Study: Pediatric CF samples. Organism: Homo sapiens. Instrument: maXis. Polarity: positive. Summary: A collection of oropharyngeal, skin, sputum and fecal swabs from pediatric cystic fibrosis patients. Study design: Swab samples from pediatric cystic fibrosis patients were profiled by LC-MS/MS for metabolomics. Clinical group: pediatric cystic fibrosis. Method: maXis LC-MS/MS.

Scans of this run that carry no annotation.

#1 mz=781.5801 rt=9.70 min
[393.2923,100] [233.1737,50] [781.5797,43] [413.2663,43] [779.4586,43] [117.0893,36] [175.1331,33] [184.0768,29] [621.4170,20] [483.3801,18]

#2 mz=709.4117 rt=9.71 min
[709.4108,100] [707.3956,33] [337.1022,16] [653.3442,8] [365.1331,6] [651.3270,5] [579.2728,4] [338.1074,4] [654.3535,3] [297.0244,3]

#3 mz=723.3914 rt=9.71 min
[723.3919,100] [337.1039,30] [667.3273,19] [413.2649,7] [184.0734,7] [721.4100,6] [668.3356,5] [721.4889,4] [611.2661,4] [414.2692,3]

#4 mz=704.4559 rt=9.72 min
[297.0234,100] [315.0330,82] [337.1021,44] [295.0070,24] [313.0190,23] [371.0945,20] [298.0252,20] [333.0403,18] [427.1567,16] [225.0408,16]

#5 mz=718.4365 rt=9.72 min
[423.2012,100] [323.1466,49] [325.1991,41] [239.0891,38] [424.2029,34] [184.0740,26] [267.0821,22] [295.1546,20] [367.1379,19] [311.0028,19]

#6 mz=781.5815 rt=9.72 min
[393.2959,100] [413.2647,57] [394.3010,17] [414.2656,13] [233.1731,8] [779.4493,5] [291.2158,4] [117.0908,4] [186.1251,4] [175.1336,4]

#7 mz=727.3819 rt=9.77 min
[337.1023,100] [724.3964,37] [723.3905,18] [338.1075,18] [725.4024,16] [413.2676,11] [725.5644,8] [668.3342,7] [667.3404,5] [189.1108,5]

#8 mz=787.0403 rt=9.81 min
[787.0433,100] [784.5742,59] [184.0735,58] [157.1204,35] [215.1433,34] [563.3724,29] [621.4133,26] [389.2492,26] [784.0635,25] [233.1736,24]

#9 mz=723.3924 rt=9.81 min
[723.3939,100] [184.0755,56] [337.1027,53] [721.4993,46] [667.3228,28] [720.5106,22] [720.4650,17] [599.4229,15] [160.1175,12] [133.0977,12]

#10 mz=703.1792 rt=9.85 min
[365.1346,100] [175.1329,95] [117.0901,89] [233.1748,71] [186.1234,68] [447.2980,59] [389.2545,57] [701.4991,45] [701.4457,44] [425.3111,40]

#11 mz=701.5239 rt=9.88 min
[175.1325,100] [117.0903,51] [233.1728,44] [563.3707,43] [679.4572,37] [699.4856,27] [339.2854,26] [273.1911,26] [157.1241,25] [447.2856,24]

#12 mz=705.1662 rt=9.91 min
[365.1362,100] [175.1320,55] [703.5233,41] [233.1742,38] [447.2958,35] [505.3379,32] [621.4211,30] [679.4625,29] [115.0733,29] [701.5065,29]

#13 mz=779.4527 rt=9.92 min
[779.4517,100] [337.0986,21] [777.5740,16] [175.1349,13] [705.3780,13] [117.0906,12] [323.2555,11] [157.1238,10] [184.0732,9] [777.5276,8]

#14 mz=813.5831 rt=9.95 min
[175.1324,100] [233.1737,94] [813.5744,58] [251.1812,57] [595.2799,49] [811.5862,47] [291.2174,46] [117.0915,45] [409.0739,44] [234.1797,38]

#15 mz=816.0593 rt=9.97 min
[813.5847,100] [816.0599,100] [813.6414,63] [447.2882,59] [233.1764,52] [505.3287,42] [117.0909,42] [215.1441,37] [186.1245,34] [621.4180,32]

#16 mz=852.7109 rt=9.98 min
[283.2612,100] [852.7127,23] [849.5995,11] [284.2662,11] [133.0847,8] [507.4076,7] [507.3614,7] [309.2450,6] [674.6411,5] [338.0982,5]

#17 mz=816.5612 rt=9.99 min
[816.5622,100] [186.1242,56] [814.0836,54] [447.2874,48] [233.1733,44] [813.5883,39] [505.3327,38] [389.2450,36] [563.3682,35] [621.4125,34]

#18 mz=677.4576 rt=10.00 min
[365.1334,100] [337.1045,60] [677.4556,60] [338.1016,13] [674.4407,12] [675.4459,11] [675.4838,11] [421.2181,10] [489.3542,9] [674.5354,8]

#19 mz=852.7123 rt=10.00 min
[283.2632,100] [852.7198,23] [284.2637,11] [177.1115,8] [371.3119,7] [149.1322,7] [565.4373,7] [227.1256,7] [465.3577,6] [151.1091,6]

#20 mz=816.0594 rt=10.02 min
[816.0580,100] [813.5793,51] [813.0813,36] [389.2478,36] [679.4584,35] [447.2889,34] [273.1875,33] [233.1721,33] [814.0805,30] [186.1221,28]

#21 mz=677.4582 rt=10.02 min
[365.1366,100] [677.4579,83] [337.1027,50] [366.1380,22] [489.3540,11] [675.5271,10] [674.5189,9] [675.4771,9] [338.1086,9] [421.2094,8]

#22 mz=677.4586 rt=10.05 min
[365.1329,100] [337.1021,40] [366.1378,23] [675.4830,14] [675.4485,13] [674.4933,10] [505.3468,10] [674.5396,7] [421.2162,6] [365.0991,5]

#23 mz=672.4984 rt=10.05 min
[335.2184,100] [227.1273,51] [467.3676,50] [637.4531,47] [669.5057,42] [391.2458,41] [669.4668,36] [173.1214,36] [183.1011,33] [151.1074,30]

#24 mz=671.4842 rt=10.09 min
[671.4819,100] [335.2203,16] [669.4979,10] [227.1347,7] [337.2754,6] [517.3828,6] [361.2353,6] [261.1836,5] [600.4263,5] [359.2154,5]

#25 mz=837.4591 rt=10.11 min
[837.4619,100] [835.4788,23] [309.2771,23] [311.2932,7] [310.2760,6] [834.6716,6] [115.0745,4] [833.5778,4] [640.3405,4] [117.0942,4]

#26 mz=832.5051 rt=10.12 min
[309.2779,100] [639.3357,76] [537.2690,64] [640.3349,22] [830.5994,18] [538.2671,17] [481.2069,17] [335.1507,16] [341.0113,16] [829.6231,16]

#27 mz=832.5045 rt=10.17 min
[537.2661,100] [309.2772,85] [639.3328,69] [538.2740,32] [277.2129,27] [640.3248,24] [611.3358,24] [481.1932,23] [435.2014,21] [407.1334,20]

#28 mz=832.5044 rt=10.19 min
[309.2769,100] [829.6378,20] [537.2798,18] [639.3363,15] [133.0864,13] [830.6345,13] [830.5838,10] [481.2197,10] [175.1403,9] [365.1270,8]

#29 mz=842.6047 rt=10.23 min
[842.6003,100] [175.1313,89] [233.1713,82] [839.6605,71] [447.2930,64] [839.5569,64] [117.0919,62] [365.1337,54] [186.1238,54] [497.3584,47]

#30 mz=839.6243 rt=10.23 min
[233.1762,100] [291.2155,89] [175.1329,80] [157.1217,69] [837.4587,55] [837.5490,44] [497.3557,42] [215.1646,41] [117.0900,38] [309.2289,36]

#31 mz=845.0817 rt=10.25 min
[845.0843,100] [842.5941,46] [621.4136,40] [186.1222,39] [175.1315,38] [505.3371,28] [157.1223,26] [389.2477,23] [273.1877,23] [447.2912,22]

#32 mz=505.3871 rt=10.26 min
[505.3837,100] [221.1166,14] [249.1427,12] [269.1154,10] [210.9010,10] [95.0865,9] [166.1231,9] [503.3629,9] [145.1014,9] [204.1067,9]

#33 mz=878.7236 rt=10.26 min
[309.2786,100] [878.7227,26] [310.2847,16] [376.9852,14] [271.2631,11] [874.6711,10] [133.0865,9] [417.3255,9] [229.1411,9] [117.0890,8]

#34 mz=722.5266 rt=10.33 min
[283.2633,100] [117.0900,88] [233.1753,86] [157.1220,56] [720.5474,54] [175.1320,49] [115.0731,41] [720.6272,35] [679.4555,34] [291.2203,31]

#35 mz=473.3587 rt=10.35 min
[473.3538,100] [171.1400,15] [337.1040,13] [201.1562,9] [121.1038,8] [107.0804,7] [128.0757,7] [147.1167,7] [135.1265,6] [122.1038,5]

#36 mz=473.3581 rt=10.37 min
[473.3558,100] [191.1046,31] [371.2562,8] [93.0744,8] [471.3251,7] [171.0085,6] [95.0858,6] [177.1290,6] [268.0315,6] [121.0629,6]

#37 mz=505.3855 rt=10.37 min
[505.3817,100] [219.1418,8] [503.3961,6] [179.0667,6] [190.1738,5] [139.1108,5] [193.0858,5] [147.1197,4] [437.2211,4] [363.2867,4]

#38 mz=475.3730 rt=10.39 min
[191.1027,100] [473.3541,16] [192.1066,10] [171.1348,9] [119.0840,8] [161.0975,7] [107.0855,7] [93.0677,7] [105.0690,5] [125.0959,5]

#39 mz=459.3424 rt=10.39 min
[459.3440,100] [145.0917,7] [175.1283,6] [123.0793,6] [107.0811,6] [105.0323,5] [196.0715,5] [149.0596,4] [228.1512,4] [403.3902,4]

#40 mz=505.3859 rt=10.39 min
[505.3841,100] [503.4003,11] [193.0813,7] [382.9551,5] [236.1337,5] [191.1079,5] [93.0702,5] [365.1266,5] [437.3599,5] [203.1101,5]

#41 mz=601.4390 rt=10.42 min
[319.1868,100] [601.4410,32] [317.1680,28] [599.4265,17] [320.1894,15] [315.1519,15] [316.1611,8] [598.4604,5] [283.2521,4] [365.1395,4]

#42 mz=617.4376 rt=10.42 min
[617.4356,100] [615.4275,33] [333.1674,29] [615.4697,26] [335.1775,19] [331.1490,18] [195.1027,14] [361.2314,14] [255.2314,11] [334.1754,10]

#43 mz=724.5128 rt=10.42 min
[117.0916,100] [175.1321,92] [283.2638,88] [233.1727,75] [157.1222,68] [273.1853,67] [505.3302,65] [722.5363,60] [115.0764,60] [349.2568,57]

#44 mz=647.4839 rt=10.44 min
[647.4858,100] [645.4642,23] [337.1014,16] [361.2010,12] [391.2468,10] [335.2229,7] [301.1762,7] [363.2020,6] [279.2306,6] [321.2348,6]

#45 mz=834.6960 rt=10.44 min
[309.2762,100] [834.6979,30] [310.2818,25] [311.2943,11] [233.1745,10] [133.0843,9] [175.1318,9] [621.4064,8] [507.3750,8] [177.1086,8]

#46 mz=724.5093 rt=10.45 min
[233.1749,100] [175.1324,74] [283.2569,61] [117.0900,59] [563.3656,53] [447.2951,49] [621.4200,39] [284.2607,38] [291.2176,38] [564.3864,38]

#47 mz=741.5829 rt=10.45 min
[741.5779,100] [739.5690,36] [739.5146,11] [309.2761,9] [738.5416,9] [109.0988,7] [151.1098,7] [207.1527,7] [738.5040,6] [326.2843,6]

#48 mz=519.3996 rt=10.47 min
[235.1304,100] [233.1127,53] [519.3976,44] [517.3889,15] [236.1334,14] [221.1181,12] [255.2319,10] [191.1021,9] [280.2472,8] [195.1366,8]

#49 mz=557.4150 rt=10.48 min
[301.1748,100] [557.4116,18] [555.4645,14] [277.1412,9] [303.1847,9] [555.4099,8] [147.0431,8] [415.3064,8] [151.1127,7] [263.1879,7]

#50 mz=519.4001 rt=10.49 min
[235.1308,100] [519.4012,32] [236.1327,23] [233.1097,13] [171.1360,8] [133.1046,6] [189.1184,6] [212.2085,6] [416.3232,6] [159.1207,5]

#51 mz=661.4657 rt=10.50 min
[661.4647,100] [311.2940,32] [659.4631,25] [489.3624,23] [405.2249,20] [283.2618,11] [403.2387,11] [233.0743,10] [319.1925,9] [469.3834,8]

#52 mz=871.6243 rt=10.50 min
[871.6312,100] [117.0928,69] [869.5932,62] [869.6843,61] [175.1314,56] [737.5054,53] [869.1400,48] [868.6297,45] [563.3750,41] [796.5408,40]

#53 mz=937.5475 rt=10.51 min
[937.5469,100] [935.5319,25] [395.0207,5] [935.7351,4] [279.2358,4] [413.0324,3] [935.6401,2] [139.1143,2] [396.0288,2] [509.3975,2]

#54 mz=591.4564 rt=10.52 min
[307.1880,100] [591.4575,32] [589.4401,13] [308.1899,10] [588.5521,8] [467.2986,6] [159.9809,6] [307.1452,5] [135.0806,5] [275.1524,5]

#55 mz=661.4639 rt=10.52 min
[661.4639,100] [311.2964,19] [659.4564,17] [405.2234,17] [137.0967,16] [489.3551,15] [345.2397,13] [251.1223,13] [291.2292,10] [385.2257,10]

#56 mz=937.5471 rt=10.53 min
[937.5477,100] [935.5319,28] [395.0235,5] [413.0314,4] [396.0295,3] [935.6956,3] [525.1600,3] [469.0866,3] [470.1056,3] [526.1641,3]

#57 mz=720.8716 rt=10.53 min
[283.2621,100] [175.1311,72] [233.1734,57] [117.0902,54] [447.2913,46] [505.3335,37] [115.0751,35] [186.1241,30] [284.2640,28] [157.1206,28]

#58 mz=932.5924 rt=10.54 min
[413.0351,100] [525.1580,73] [395.0248,61] [469.0931,56] [467.0860,25] [526.1614,25] [655.3004,24] [411.0148,23] [581.2176,23] [470.0977,23]

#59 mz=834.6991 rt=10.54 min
[309.2766,100] [834.6973,20] [310.2778,18] [133.0809,7] [831.5949,6] [295.2310,4] [227.2339,4] [311.2886,4] [117.0930,4] [701.4677,4]

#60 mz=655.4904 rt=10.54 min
[653.5322,100] [655.4913,59] [338.1049,24] [345.2404,23] [337.1025,23] [653.4658,20] [401.2272,20] [319.2178,15] [300.2824,11] [346.2440,11]

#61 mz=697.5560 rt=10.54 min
[697.5549,100] [695.5306,26] [543.3945,8] [261.1452,8] [95.0485,8] [399.2330,7] [385.2330,7] [285.1736,6] [154.0956,5] [424.3688,5]

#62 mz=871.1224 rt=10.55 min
[871.1241,100] [175.1320,95] [233.1738,88] [117.0903,82] [215.1443,53] [291.2165,48] [447.2910,43] [157.1206,42] [331.2241,40] [621.4161,40]

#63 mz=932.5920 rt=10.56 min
[469.0958,100] [525.1611,82] [413.0341,74] [395.0215,70] [581.2188,23] [414.0353,23] [655.2953,22] [711.3541,21] [396.0259,16] [470.1016,14]

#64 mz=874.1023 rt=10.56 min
[874.0980,100] [871.6255,72] [871.1226,53] [186.1240,34] [273.1866,28] [233.1711,28] [872.1215,27] [447.2924,27] [175.1307,26] [679.4572,25]

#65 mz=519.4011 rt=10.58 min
[235.1297,100] [519.4020,22] [236.1336,17] [233.1213,6] [517.3855,3] [239.1456,2] [517.3533,2] [193.0783,2] [109.1046,2] [109.0664,2]

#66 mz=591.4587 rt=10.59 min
[307.1866,100] [591.4547,37] [308.1902,27] [589.4506,21] [319.1876,12] [588.4261,7] [447.2903,7] [123.0793,6] [199.1683,5] [255.2175,5]

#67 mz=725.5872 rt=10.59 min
[725.5878,100] [175.1321,35] [505.3354,23] [117.0912,20] [723.5309,20] [679.4599,19] [233.1760,17] [186.1218,17] [389.2492,16] [447.2972,16]

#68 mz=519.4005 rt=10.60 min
[235.1303,100] [519.4056,29] [236.1331,15] [239.1653,3] [281.0909,3] [215.1616,3] [121.1031,3] [159.1172,3] [234.0631,3] [405.3289,3]

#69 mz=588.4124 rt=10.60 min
[307.1854,100] [585.4484,96] [389.2543,64] [175.1301,58] [301.1414,58] [585.4116,54] [233.1763,54] [380.2468,53] [157.1228,52] [447.2958,50]

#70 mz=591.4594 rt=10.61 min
[307.1872,100] [591.4594,27] [308.1902,23] [589.4469,12] [588.5538,10] [389.2516,9] [447.2905,8] [563.3701,7] [123.0810,6] [319.1865,6]

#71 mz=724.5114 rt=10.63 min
[447.2924,100] [283.2618,85] [233.1738,82] [117.0896,72] [621.4194,59] [389.2512,56] [175.1309,53] [679.4595,52] [721.5557,51] [563.3738,50]

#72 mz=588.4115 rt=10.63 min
[447.2903,100] [586.4584,82] [307.1888,78] [389.2527,64] [505.3353,62] [233.1743,61] [585.4393,59] [117.0893,56] [175.1339,50] [409.2635,47]

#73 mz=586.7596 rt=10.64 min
[329.2105,100] [389.2473,65] [397.3412,63] [117.0906,57] [583.4343,55] [301.1388,51] [411.3621,43] [519.4021,42] [233.1742,41] [175.1363,36]

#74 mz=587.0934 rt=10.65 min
[585.4475,100] [563.3770,51] [329.2122,41] [117.0903,39] [505.3275,38] [447.2895,36] [584.4371,31] [438.2873,28] [389.2566,27] [398.3560,21]

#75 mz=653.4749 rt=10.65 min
[337.1036,100] [653.4747,61] [338.1064,28] [651.5126,22] [401.2296,15] [133.1010,8] [373.2360,8] [345.2355,7] [361.2335,6] [317.2098,5]

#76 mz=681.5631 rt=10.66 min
[365.1347,100] [337.1042,31] [681.5623,27] [366.1390,21] [401.2309,11] [199.1694,11] [679.5071,7] [338.1053,6] [679.5452,5] [399.2205,5]

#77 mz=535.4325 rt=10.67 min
[223.1320,100] [282.2773,85] [227.2001,35] [535.4306,33] [185.1533,27] [533.4149,27] [283.2829,26] [281.2893,26] [249.1384,19] [235.1295,14]

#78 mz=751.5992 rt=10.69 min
[751.6016,100] [311.2920,45] [310.2781,17] [227.1992,16] [312.2936,13] [749.6362,12] [749.5917,11] [309.2802,10] [177.1280,9] [491.3859,9]

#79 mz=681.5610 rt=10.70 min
[365.1347,100] [681.5610,67] [337.1025,49] [366.1348,31] [199.1656,17] [679.5117,13] [678.5382,11] [338.1081,11] [401.2247,8] [209.1163,6]

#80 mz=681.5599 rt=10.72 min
[365.1323,100] [681.5632,43] [337.1035,40] [199.1681,23] [366.1349,22] [401.2324,17] [679.5307,14] [338.1059,10] [261.1079,9] [678.5293,8]

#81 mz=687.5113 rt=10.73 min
[403.2440,100] [685.5170,81] [687.5093,76] [401.2304,36] [684.4835,26] [404.2496,24] [402.2312,19] [685.4492,15] [405.2243,13] [401.1953,11]

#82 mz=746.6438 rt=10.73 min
[309.2768,100] [311.2918,40] [310.2823,27] [337.1048,18] [746.6466,11] [743.5404,11] [744.5769,7] [312.2891,7] [133.0822,6] [227.1617,6]

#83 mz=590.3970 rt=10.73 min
[443.3487,100] [590.4027,69] [199.1680,46] [501.3889,42] [587.5485,31] [588.4269,24] [588.5532,24] [447.2900,23] [502.3845,16] [331.2088,16]

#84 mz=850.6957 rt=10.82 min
[307.2620,100] [308.2667,20] [283.2608,14] [848.5998,13] [847.6714,13] [847.5912,12] [117.0918,12] [848.6746,12] [177.1111,11] [850.6977,10]

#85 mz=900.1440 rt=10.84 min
[175.1311,100] [900.1425,68] [897.6502,61] [764.5640,57] [157.1228,48] [898.1598,45] [895.7244,33] [115.0748,32] [465.3458,32] [99.0812,31]

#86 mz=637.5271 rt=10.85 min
[637.5337,100] [325.1968,31] [635.4759,29] [634.4990,21] [635.5175,17] [199.1687,15] [383.2195,13] [337.1193,13] [410.2603,11] [635.5488,11]

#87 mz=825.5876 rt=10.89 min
[825.5793,100] [823.6031,10] [823.6520,10] [765.5646,8] [209.1138,7] [417.3237,7] [759.5370,6] [417.2279,6] [527.4077,6] [508.3728,6]

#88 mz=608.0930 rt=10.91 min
[563.3731,100] [389.2494,77] [233.1753,70] [605.4811,67] [117.0931,66] [447.2948,65] [505.3344,64] [371.2434,61] [313.1966,52] [186.1244,38]

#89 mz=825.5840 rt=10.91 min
[825.5854,100] [823.5673,21] [823.6913,15] [764.5701,15] [283.2595,10] [284.2666,10] [365.1367,9] [336.2272,9] [653.4629,8] [654.4933,8]

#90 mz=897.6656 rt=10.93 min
[233.1751,100] [897.6619,64] [175.1330,60] [186.1230,49] [117.0910,46] [291.2177,45] [244.1653,45] [157.1217,43] [273.1847,41] [389.2554,29]

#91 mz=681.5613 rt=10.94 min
[365.1343,100] [681.5626,96] [337.1033,36] [366.1369,20] [679.5480,19] [338.1101,10] [399.2121,9] [401.2255,8] [284.2639,7] [283.2632,6]

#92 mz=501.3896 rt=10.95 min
[501.3911,100] [227.1984,9] [150.0988,7] [303.1887,7] [145.1077,7] [365.1359,7] [95.0900,7] [261.1030,7] [218.1295,6] [273.1335,6]

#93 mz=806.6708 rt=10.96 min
[307.2609,100] [283.2605,95] [308.2661,31] [284.2610,24] [133.0866,17] [323.2542,16] [804.5945,11] [802.5776,8] [351.2882,7] [419.2341,7]

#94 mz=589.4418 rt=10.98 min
[305.1705,100] [589.4437,36] [306.1750,19] [587.4249,8] [303.1494,7] [303.1913,6] [586.4499,5] [587.5414,4] [307.1767,4] [587.4681,4]

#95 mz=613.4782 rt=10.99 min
[329.2076,100] [327.1913,29] [613.4777,23] [611.4628,21] [330.2112,15] [217.1172,7] [177.1236,5] [609.7495,5] [328.1956,4] [395.3800,4]

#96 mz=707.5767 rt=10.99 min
[365.1359,100] [707.5757,96] [311.2911,33] [366.1359,28] [310.2827,13] [312.2938,13] [309.2798,8] [704.5167,8] [705.5007,7] [453.3033,5]

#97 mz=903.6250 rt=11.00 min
[903.6241,100] [900.6461,98] [900.1454,83] [901.1445,54] [186.1232,36] [244.1650,36] [175.1313,35] [901.6317,33] [302.2078,32] [215.1440,31]

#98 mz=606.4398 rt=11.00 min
[604.4601,100] [319.1856,99] [603.4559,83] [389.2510,61] [505.3287,45] [447.2905,45] [233.1745,38] [563.3807,32] [175.1299,26] [215.1464,25]

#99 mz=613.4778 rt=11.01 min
[329.2073,100] [611.4772,20] [613.4843,15] [330.2152,13] [327.1911,13] [610.0811,10] [233.1119,10] [305.1694,8] [328.1932,6] [411.3546,6]

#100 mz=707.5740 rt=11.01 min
[707.5776,100] [365.1343,94] [311.2910,40] [366.1389,21] [310.2826,13] [705.5135,12] [227.1960,10] [312.2939,9] [149.1320,8] [309.2747,7]

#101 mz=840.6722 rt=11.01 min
[227.1989,100] [840.6702,58] [228.2003,14] [837.6341,13] [365.1310,10] [679.4592,9] [271.2276,8] [201.1580,7] [836.6032,7] [415.3098,6]

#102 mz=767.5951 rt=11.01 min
[765.5677,100] [764.5605,92] [767.5992,70] [283.2616,67] [284.2651,20] [308.2665,10] [764.6407,7] [629.4449,5] [307.2593,5] [763.5881,4]

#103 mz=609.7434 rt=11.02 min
[609.7446,100] [607.4706,54] [447.2924,52] [389.2506,38] [607.5273,35] [505.3268,30] [331.2103,30] [438.2784,29] [117.0918,28] [380.2331,23]

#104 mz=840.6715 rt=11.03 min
[227.1991,100] [840.6677,36] [228.2036,16] [133.0860,9] [837.6232,8] [795.5736,8] [271.2225,6] [233.1715,5] [221.1347,5] [263.1997,5]

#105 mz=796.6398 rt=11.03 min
[227.1979,100] [796.6436,75] [228.2003,22] [311.2902,19] [793.6884,11] [177.1089,10] [229.2118,10] [483.3720,10] [263.1877,9] [487.3670,9]

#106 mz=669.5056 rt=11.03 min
[385.2349,100] [669.5045,70] [667.5057,27] [385.2021,25] [666.5689,24] [386.2379,21] [413.2641,17] [365.1304,16] [413.2967,14] [387.2401,14]

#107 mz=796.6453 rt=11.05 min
[227.1989,100] [796.6420,50] [228.2056,31] [793.6029,8] [233.1694,8] [337.1041,7] [133.1057,7] [496.3737,6] [525.3812,6] [117.0904,6]

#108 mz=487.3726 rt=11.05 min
[487.3692,100] [174.1245,7] [394.4440,7] [150.1060,7] [485.3431,6] [159.1108,6]

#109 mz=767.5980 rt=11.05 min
[283.2601,100] [767.5956,77] [764.5609,77] [765.5702,52] [284.2653,26] [629.4562,9] [765.6643,9] [311.2856,6] [308.2622,5] [487.2966,5]

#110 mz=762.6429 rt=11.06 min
[283.2613,100] [307.2611,46] [308.2641,15] [323.2587,14] [284.2642,10] [309.2783,8] [759.5674,7] [759.5316,6] [760.5881,6] [283.1753,6]

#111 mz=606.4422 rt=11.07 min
[603.4576,100] [319.1873,98] [604.4619,63] [320.1928,22] [117.0905,17] [447.2912,17] [233.1756,12] [389.2498,11] [175.1316,9] [291.2141,9]

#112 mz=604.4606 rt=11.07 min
[319.1879,100] [604.4602,52] [320.1898,25] [601.4393,10] [233.1683,9] [505.3347,6] [321.1952,6] [389.2513,5] [447.2877,5] [313.1995,5]

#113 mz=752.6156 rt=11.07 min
[227.2003,100] [311.2897,12] [465.3235,7] [750.5962,6] [749.5549,6] [469.2936,5] [309.2811,5] [185.1364,4] [423.3546,4] [225.1822,4]

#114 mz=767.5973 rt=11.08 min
[283.2611,100] [767.6011,65] [764.5684,42] [765.5778,39] [284.2662,28] [764.6483,7] [307.2621,7] [308.2602,5] [183.2104,4] [629.4461,4]

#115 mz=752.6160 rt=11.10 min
[227.2009,100] [752.6107,75] [228.2028,29] [311.2884,15] [177.1153,10] [749.5856,10] [283.2628,8] [750.5580,7] [312.2997,6] [469.2978,6]

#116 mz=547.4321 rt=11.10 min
[235.1298,100] [547.4327,43] [545.4203,33] [236.1345,20] [337.1060,11] [261.1471,10] [289.1837,7] [223.1313,7] [243.2069,6] [237.1383,6]

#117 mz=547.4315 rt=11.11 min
[235.1293,100] [547.4349,46] [236.1389,19] [261.1447,18] [545.4058,17] [337.1040,14] [262.1459,12] [233.1167,10] [199.1715,8] [283.2632,7]

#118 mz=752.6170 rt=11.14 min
[227.1997,100] [752.6098,56] [228.2049,14] [311.2885,7] [309.2753,6] [749.6174,4] [750.5675,4] [749.5403,4] [177.1065,3] [229.2143,3]
